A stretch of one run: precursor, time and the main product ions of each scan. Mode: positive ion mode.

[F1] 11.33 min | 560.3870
**++++ over 50%** 515.4619 / 542.3106 / 497.2814
**+++ 20 to 50%** 543.3924 / 487.1552 / 467.3441
**++ 5 to 20%** 502.3883 / 516.4725 / 437.2035 / 514.2953 / 388.3783 / 481.1738 / 195.8189 / 403.1848

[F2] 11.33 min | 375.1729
**++++ over 50%** 319.1099 / 263.0470 / 375.1727

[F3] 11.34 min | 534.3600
**++++ over 50%** 377.1786 / 376.1757 / 433.2405
**+++ 20 to 50%** 432.2385
**++ 5 to 20%** 375.1715 / 489.3035 / 321.1170
**+ up to 5%** 320.1132 / 431.2386

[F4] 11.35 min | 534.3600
**++++ over 50%** 489.2897
**+++ 20 to 50%** 488.3332 / 433.2440
**++ 5 to 20%** 432.2582
**+ up to 5%** 489.9254

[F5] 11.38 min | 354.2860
**++++ over 50%** 103.0783 / 175.0343
**+++ 20 to 50%** 337.2073
**++ 5 to 20%** 309.1586

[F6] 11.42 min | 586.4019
**++++ over 50%** 487.2744 / 569.5065
**+++ 20 to 50%** 541.3348 / 523.2631
**++ 5 to 20%** 568.4047 / 431.2985 / 505.3350 / 526.2054 / 362.3333 / 527.2064 / 545.2944 / 567.7288 / 540.3688 / 451.1136

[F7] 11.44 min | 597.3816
**++++ over 50%** 579.3961 / 534.3331 / 539.5122 / 552.4743
**+++ 20 to 50%** 537.0535 / 589.0366 / 520.0793 / 352.2690 / 370.3914 / 574.7709 / 580.4653 / 356.0817 / 556.3838 / 561.3713

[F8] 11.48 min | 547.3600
**++++ over 50%** 502.3432 / 529.3458
**+++ 20 to 50%** 362.3186 / 530.3878
**++ 5 to 20%** 501.6548 / 487.3304 / 528.6843 / 488.3504 / 422.3949 / 455.4048 / 489.4831 / 442.2872 / 361.3687 / 460.4919

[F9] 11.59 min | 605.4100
**++++ over 50%** 547.3558
**++ 5 to 20%** 546.3291
**+ up to 5%** 265.3029 / 542.2812 / 560.4269 / 267.3260 / 587.4301

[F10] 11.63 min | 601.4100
**++++ over 50%** 584.4638 / 452.2870 / 583.5098
**+++ 20 to 50%** 545.2739 / 509.1837 / 543.3964 / 541.3665 / 503.5212 / 556.3163 / 538.2800 / 573.0807 / 557.4091 / 341.2009 / 355.3645

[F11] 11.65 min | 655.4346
**++++ over 50%** 545.3105 / 597.3906
**+++ 20 to 50%** 599.2807
**++ 5 to 20%** 637.5116 / 592.4677 / 470.4515 / 596.3936 / 371.3955 / 610.3151 / 611.0875 / 572.9250
**+ up to 5%** 600.4031 / 195.0412 / 177.1518

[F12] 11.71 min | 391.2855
**++++ over 50%** 148.9745 / 279.0924
**+++ 20 to 50%** 113.0526 / 261.0230 / 166.9525
**++ 5 to 20%** 373.2249
**+ up to 5%** 346.2424

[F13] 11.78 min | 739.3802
**++++ over 50%** 721.2203 / 664.3197 / 545.4224 / 434.5270 / 701.2915 / 704.3126
**+++ 20 to 50%** 722.7931 / 703.0710 / 509.4814 / 721.9078 / 554.6371 / 731.0270 / 676.5391 / 655.2112

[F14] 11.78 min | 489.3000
**++++ over 50%** 377.1785 / 376.1756
**+++ 20 to 50%** 320.1128 / 321.1159
**++ 5 to 20%** 375.1725 / 319.1084 / 313.2713 / 433.2418 / 176.9920
**+ up to 5%** 102.9810 / 359.3400 / 382.9110 / 248.8226

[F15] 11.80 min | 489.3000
**++++ over 50%** 433.2311
**+++ 20 to 50%** 432.2524
**++ 5 to 20%** 377.1398 / 376.2574
**+ up to 5%** 431.2795 / 434.1825

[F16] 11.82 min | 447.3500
**++++ over 50%** 289.1772 / 431.0992 / 141.0396
**+++ 20 to 50%** 307.2565 / 391.2709 / 311.3325
**++ 5 to 20%** 429.1880 / 149.0581 / 241.0375 / 430.2737 / 389.3347 / 402.4884 / 384.4712 / 342.0539

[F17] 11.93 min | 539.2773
**++++ over 50%** 522.1703 / 385.2805 / 521.2908 / 311.2602
**+++ 20 to 50%** 506.1153 / 293.2256
**++ 5 to 20%** 283.0646 / 284.1640 / 282.0539 / 269.2524 / 449.2664 / 275.0901 / 494.3239 / 211.0950

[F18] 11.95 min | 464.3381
**++++ over 50%** 447.1681 / 408.1674
**+++ 20 to 50%** 419.3362 / 446.1760 / 243.1702
**++ 5 to 20%** 298.1581 / 297.2081 / 401.3382 / 387.2512 / 409.1579 / 405.2689 / 433.2419 / 203.1414 / 217.2355

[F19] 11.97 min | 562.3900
**++++ over 50%** 545.4283 / 487.2136 / 544.4042 / 517.1377
**+++ 20 to 50%** 499.3041 / 489.3759 / 509.4175 / 504.3720 / 488.3180
**++ 5 to 20%** 432.3125 / 481.4086 / 526.4235 / 520.6650 / 531.2497

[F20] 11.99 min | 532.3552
**++++ over 50%** 375.1725 / 431.2350
**+++ 20 to 50%** 487.2974
**+ up to 5%** 532.3552 / 319.1097

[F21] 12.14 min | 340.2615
**++++ over 50%** 322.2492 / 295.1931
**+++ 20 to 50%** 323.1378
**++ 5 to 20%** 304.3484 / 294.2496 / 248.2851 / 283.1114 / 267.1615 / 298.2291 / 278.1700 / 95.1266 / 284.0803 / 323.7481 / 325.1981

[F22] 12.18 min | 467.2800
**++++ over 50%** 449.2922
**+++ 20 to 50%** 450.3259
**++ 5 to 20%** 422.4999 / 404.3896 / 421.3924 / 411.1563 / 459.1526 / 386.3848 / 431.2974 / 289.2534 / 406.8508 / 327.2360 / 425.0432 / 423.3423

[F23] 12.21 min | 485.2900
**++++ over 50%** 429.2214
**+++ 20 to 50%** 256.9524 / 184.9032 / 155.8734 / 424.8160 / 341.0272

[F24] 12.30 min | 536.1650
**++++ over 50%** 299.0619 / 281.0512 / 149.0449
**+++ 20 to 50%** 344.9759
**++ 5 to 20%** 378.1802 / 415.0380 / 359.0292 / 167.0555 / 221.0848 / 379.1811 / 326.9658 / 377.1809 / 223.0636 / 341.0188

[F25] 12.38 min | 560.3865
**++++ over 50%** 515.3199 / 543.3309 / 487.3462 / 497.2405 / 435.3942
**+++ 20 to 50%** 358.6589 / 439.2608 / 342.3262 / 542.4395 / 500.2173
**++ 5 to 20%** 486.4617 / 467.2031 / 433.2817 / 194.9400

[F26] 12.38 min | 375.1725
**++++ over 50%** 319.1099 / 375.1726
**+++ 20 to 50%** 263.0471

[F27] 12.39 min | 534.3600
**++++ over 50%** 377.1786 / 376.1756
**+++ 20 to 50%** 433.2406
**++ 5 to 20%** 375.1730 / 320.1130 / 432.2390 / 321.1152
**+ up to 5%** 319.1130 / 489.3014

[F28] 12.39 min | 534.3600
**++++ over 50%** 489.2887
**+++ 20 to 50%** 488.3440
**++ 5 to 20%** 433.2334 / 432.2339
**+ up to 5%** 489.9581 / 487.3605

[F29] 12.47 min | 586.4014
**++++ over 50%** 487.2639
**+++ 20 to 50%** 569.4474
**++ 5 to 20%** 545.2288 / 431.2585 / 505.4561 / 526.2938 / 568.2904 / 523.3284 / 541.4031 / 488.2362
**+ up to 5%** 540.6537

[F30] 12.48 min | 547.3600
**++++ over 50%** 502.2111
**+++ 20 to 50%** 529.3161 / 530.3391 / 487.2812
**++ 5 to 20%** 488.2954 / 362.2589
**+ up to 5%** 405.3373 / 489.3817 / 455.2382 / 503.2769 / 538.2679

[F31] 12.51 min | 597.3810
**++++ over 50%** 579.5809
**+++ 20 to 50%** 552.4166 / 580.3533 / 534.3849 / 551.7906 / 521.2772 / 498.3100 / 539.1443 / 478.3617
**++ 5 to 20%** 454.4295 / 481.1464 / 510.3176 / 524.2128 / 549.8806

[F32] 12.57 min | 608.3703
**++++ over 50%** 591.3982 / 590.3536
**+++ 20 to 50%** 503.2828 / 545.4095 / 548.3213 / 510.5815 / 507.2632 / 527.3439 / 535.2811 / 546.7856 / 402.4240 / 567.2646 / 492.2839
**++ 5 to 20%** 563.2829

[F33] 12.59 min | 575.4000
**++++ over 50%** 488.2978 / 530.4070 / 557.3193
**+++ 20 to 50%** 490.3106 / 487.3667
**++ 5 to 20%** 533.2982 / 390.3630 / 432.3111 / 455.2892 / 512.4489 / 566.8824 / 558.7470 / 341.2961 / 443.3257

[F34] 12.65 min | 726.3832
**++++ over 50%** 457.1836 / 458.1862 / 708.3857 / 628.5002
**+++ 20 to 50%** 541.3806 / 690.1689 / 663.4701 / 709.5116 / 681.5369 / 667.3601 / 605.2919 / 682.4001 / 665.9796 / 532.1079

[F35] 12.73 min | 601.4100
**++++ over 50%** 584.4616
**+++ 20 to 50%** 516.3943 / 545.3793 / 543.3002 / 556.3632 / 583.3035 / 544.1977
**++ 5 to 20%** 538.4949 / 563.4417 / 541.1718 / 488.3898 / 502.3316 / 557.5798 / 546.1368

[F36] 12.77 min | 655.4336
**++++ over 50%** 599.3098 / 545.3674
**+++ 20 to 50%** 597.3993 / 637.3176
**++ 5 to 20%** 470.4836 / 600.4152 / 607.2397 / 595.3660 / 610.3224 / 516.4999 / 341.3117 / 371.3835 / 592.6106
**+ up to 5%** 624.4667

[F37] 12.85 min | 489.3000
**++++ over 50%** 377.1786 / 376.1758
**+++ 20 to 50%** 433.2404
**++ 5 to 20%** 375.1707 / 320.1136 / 176.9923 / 432.2383 / 321.1154
**+ up to 5%** 313.2733 / 319.1117 / 123.0082

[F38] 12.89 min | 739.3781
**++++ over 50%** 721.4933 / 554.4870
**+++ 20 to 50%** 722.3738 / 641.5756 / 604.5923 / 694.4148 / 683.3282 / 679.2595 / 730.0553
**++ 5 to 20%** 640.5514 / 376.2820 / 431.3481 / 545.4207 / 374.7941

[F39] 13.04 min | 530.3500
**++++ over 50%** 313.2740
**+++ 20 to 50%** 438.2080
**++ 5 to 20%** 198.9742
**+ up to 5%** 133.0860 / 359.2087 / 100.1120 / 155.0106 / 449.2663 / 437.2055 / 485.2845 / 184.0737

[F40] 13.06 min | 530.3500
**++++ over 50%** 467.2448 / 485.2579
**+++ 20 to 50%** 449.2615
**++ 5 to 20%** 313.2393 / 438.2807 / 512.2645 / 359.1440
**+ up to 5%** 485.9766

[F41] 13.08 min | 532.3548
**++++ over 50%** 375.1728 / 431.2354
**+++ 20 to 50%** 487.2978
**+ up to 5%** 532.3553 / 319.1100

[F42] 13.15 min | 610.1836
**++++ over 50%** 285.0098 / 355.0701 / 221.0842
**+++ 20 to 50%** 149.0450 / 299.0618 / 281.0513 / 239.0950 / 400.9852
**++ 5 to 20%** 266.9991 / 418.9960 / 344.9766 / 167.0554 / 415.0383 / 225.0432

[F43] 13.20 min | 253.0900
**++++ over 50%** 235.1104 / 210.9879
**+++ 20 to 50%** 217.1736
**++ 5 to 20%** 194.9712 / 193.1050 / 207.0702 / 147.1038 / 197.1534 / 111.1426 / 236.1133 / 155.0854
**+ up to 5%** 135.0346 / 149.1691 / 137.0643

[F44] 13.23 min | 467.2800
**++++ over 50%** 449.2552 / 450.3502
**+++ 20 to 50%** 407.4081
**++ 5 to 20%** 422.3711 / 184.1172 / 409.2122 / 408.0615 / 147.0791 / 458.8802 / 213.1004 / 426.3198 / 431.3564 / 145.1030 / 135.0394

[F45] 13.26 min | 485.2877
**++++ over 50%** 476.7735 / 467.4330 / 422.3529 / 359.1539 / 440.3044 / 468.2010 / 429.3573 / 427.3147
**+++ 20 to 50%** 291.2609 / 421.4246 / 404.2601 / 477.3920 / 365.2740 / 315.2531

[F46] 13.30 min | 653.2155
**++++ over 50%** 635.2663 / 468.5265
**+++ 20 to 50%** 595.4493 / 577.3197 / 636.3990 / 341.3608 / 369.1111 / 590.4991
**++ 5 to 20%** 589.6241 / 608.1475 / 551.2714 / 367.3026 / 565.6328 / 359.2897

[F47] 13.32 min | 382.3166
**++++ over 50%** 103.0741 / 337.2169
**+++ 20 to 50%** 175.0440 / 364.2533
**++ 5 to 20%** 365.3413
**+ up to 5%** 319.2676 / 269.1781 / 252.0538 / 341.1199 / 338.0528 / 339.0386 / 347.2788 / 164.1270

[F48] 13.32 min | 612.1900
**++++ over 50%** 357.0680 / 355.0700
**+++ 20 to 50%** 356.0707 / 279.1141 / 221.0845 / 285.0100 / 287.0070 / 149.0451
**++ 5 to 20%** 299.0621 / 223.0515 / 402.9843 / 539.1020 / 301.0589 / 223.0806

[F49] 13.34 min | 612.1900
**++++ over 50%** 595.1807
**+++ 20 to 50%** 357.0225 / 355.0423
**++ 5 to 20%** 356.0347 / 549.2990
**+ up to 5%** 373.0532 / 594.2332 / 579.2175

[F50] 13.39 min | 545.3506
**++++ over 50%** 527.3746
**+++ 20 to 50%** 482.5110 / 485.0071 / 500.3997 / 464.3916 / 471.3803 / 453.2683 / 528.2481 / 526.4466
**++ 5 to 20%** 487.4908 / 499.7585 / 502.6588 / 184.2279 / 406.1736

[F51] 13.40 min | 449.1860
**++++ over 50%** 242.9634
**+++ 20 to 50%** 417.1572
**++ 5 to 20%** 313.2303 / 146.9809
**+ up to 5%** 243.7332

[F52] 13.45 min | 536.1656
**++++ over 50%** 299.0620 / 281.0514 / 149.0449
**+++ 20 to 50%** 415.0370 / 344.9765
**++ 5 to 20%** 359.0291 / 221.0844 / 167.0555 / 223.0635 / 341.0181 / 326.9654 / 239.0948
**+ up to 5%** 225.0428 / 147.0657

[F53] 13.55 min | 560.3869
**++++ over 50%** 515.3552 / 542.4716
**+++ 20 to 50%** 497.4088 / 459.3205 / 479.2503
**++ 5 to 20%** 359.4098 / 525.4399 / 543.5724 / 424.4475 / 512.8389 / 500.5897 / 462.7491 / 529.4590 / 524.4558

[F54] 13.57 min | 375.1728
**++++ over 50%** 263.0469 / 319.1098
**++ 5 to 20%** 375.1725

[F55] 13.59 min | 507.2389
**++++ over 50%** 195.0028
**+++ 20 to 50%** 314.2773
**++ 5 to 20%** 184.0732 / 196.0067 / 176.9921 / 313.2763
**+ up to 5%** 155.0108 / 104.1077 / 202.0941 / 435.3826

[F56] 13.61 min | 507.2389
**++++ over 50%** 463.2834 / 194.9406 / 490.3080 / 453.3233
**+++ 20 to 50%** 491.3795 / 445.1873 / 489.4194 / 421.3503 / 415.2961
**++ 5 to 20%** 184.0847 / 450.2722 / 452.3374 / 381.1680 / 449.2225

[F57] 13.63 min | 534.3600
**++++ over 50%** 433.2402 / 489.3038
**+++ 20 to 50%** 377.1784 / 432.2384 / 376.1757 / 534.3599
**++ 5 to 20%** 488.3010 / 375.1707 / 195.0026
**+ up to 5%** 340.2958

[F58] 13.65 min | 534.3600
**++++ over 50%** 489.3533
**+++ 20 to 50%** 488.3239
**++ 5 to 20%** 433.2776 / 432.3347

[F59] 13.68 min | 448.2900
**++++ over 50%** 403.1889
**++ 5 to 20%** 242.9503 / 329.1744 / 313.3022
**+ up to 5%** 417.2404

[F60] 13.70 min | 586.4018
**++++ over 50%** 569.4838 / 487.3481
**+++ 20 to 50%** 568.2825 / 523.2745 / 541.4464
**++ 5 to 20%** 431.2273 / 505.2130 / 221.2200 / 526.1659 / 287.2921 / 488.2784 / 551.4131 / 393.4420 / 183.9721

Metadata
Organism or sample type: Mus musculus
Instrument: LTQ Orbitrap Velos
Method: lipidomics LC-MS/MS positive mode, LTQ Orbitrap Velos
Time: 4 days
Material: lung
Data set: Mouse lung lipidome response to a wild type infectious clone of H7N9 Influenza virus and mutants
